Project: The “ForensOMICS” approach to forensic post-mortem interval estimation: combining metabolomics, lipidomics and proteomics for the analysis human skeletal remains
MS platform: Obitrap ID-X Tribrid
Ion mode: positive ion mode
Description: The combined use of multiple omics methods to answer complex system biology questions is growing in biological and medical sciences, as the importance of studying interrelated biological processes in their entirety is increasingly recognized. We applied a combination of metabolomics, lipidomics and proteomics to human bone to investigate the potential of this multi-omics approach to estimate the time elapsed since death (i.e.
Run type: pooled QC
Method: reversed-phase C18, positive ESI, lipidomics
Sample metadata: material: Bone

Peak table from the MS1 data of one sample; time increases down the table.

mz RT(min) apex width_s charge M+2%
785.6647 11.72 4.8e5 5 - -
811.6806 11.73 1.2e6 8 1 -
597.7528 11.73 1.2e6 5 - -
775.9880 11.73 9.5e5 5 - -
705.5155 11.73 6.9e5 7 - -
533.7194 11.74 2.2e6 81 - -
607.7655 11.74 1.4e6 10 - -
612.7625 11.74 1.1e6 9 - -
656.4553 11.74 4.9e5 22 - -
681.1425 11.74 4.9e5 20 - -
837.6954 11.77 1.7e6 6 1 16
483.3781 11.78 1.7e6 87 - -
479.3112 11.78 5.4e5 15 - -
728.6606 11.79 1.5e6 12 1 -
627.7725 11.79 5.3e5 18 - -
863.7111 11.79 1.7e6 7 1 17
887.7899 11.79 1.6e6 7 - -
705.5845 11.79 1.1e6 12 - -
495.0255 11.80 5.1e5 17 - -
912.8024 11.81 1.1e6 7 - -
622.7748 11.81 5.5e5 5 - -
607.0965 11.82 2.1e6 67 1 -
700.6291 11.82 1.7e6 16 1 -
583.4116 11.82 1.3e6 25 3 -
913.8056 11.82 1.1e6 6 - -
668.9855 11.82 9.2e5 20 - -
493.9865 11.82 8.9e5 2 - -
519.7130 11.82 8.8e5 19 - -
461.3655 11.82 7.1e5 15 2 -
478.9765 11.82 7.0e5 13 - -
510.3689 11.82 6.7e5 8 - -
504.7035 11.82 6.2e5 7 - -
611.7244 11.82 5.9e5 8 - -
671.4647 11.82 5.8e5 10 - -
932.6403 11.82 5.6e5 6 - -
618.5987 11.82 5.5e5 6 - -
661.9610 11.82 5.4e5 17 - -
706.5876 11.82 5.3e5 10 - -
771.5542 11.82 5.2e5 31 - -
642.4478 11.82 5.0e5 9 - -
